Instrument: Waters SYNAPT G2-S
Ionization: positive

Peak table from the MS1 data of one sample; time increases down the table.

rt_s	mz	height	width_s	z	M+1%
830	187.405	4.0e2	36	-	-
830	189.936	3.3e2	47	-	-
830	257.888	2.8e2	28	-	-
830	339.831	2.8e2	63	-	-
830	157.897	2.5e2	31	-	-
830	135.946	2.3e2	35	-	-
830	293.856	1.9e2	63	-	-
833	196.913	1.5e3	63	-	-
833	124.956	1.2e3	44	-	-
833	234.863	1.2e3	36	-	-
833	247.893	1.2e3	32	-	-
833	197.912	7.6e2	52	-	-
833	226.394	3.7e2	35	-	-
833	156.966	3.6e2	31	-	-
833	177.967	3.5e2	20	-	-
833	238.936	3.1e2	59	-	-
833	383.210	2.9e2	15	-	-
833	199.946	2.7e2	39	-	-
833	240.893	2.7e2	51	-	-
833	155.963	2.4e2	39	-	-
833	142.931	2.3e2	55	-	-
833	231.960	2.2e2	16	-	-
833	261.921	1.7e2	36	-	-
838	275.888	1.1e3	47	-	-
838	210.942	5.9e2	43	-	-
838	392.814	4.6e2	39	-	-
838	173.983	4.4e2	36	-	-
838	412.759	4.2e2	36	-	-
838	240.391	3.8e2	31	-	-
838	263.868	3.5e2	56	-	-
838	162.939	3.0e2	32	-	-
838	368.830	3.0e2	24	-	-
838	115.940	2.5e2	36	-	-
838	170.983	1.9e2	31	-	-
838	382.842	1.9e2	43	-	-
838	127.458	1.8e2	28	-	-
838	224.907	1.7e2	52	-	-
841	219.929	7.7e2	47	-	-
841	220.927	4.1e2	20	-	-
841	453.781	3.6e2	47	-	-
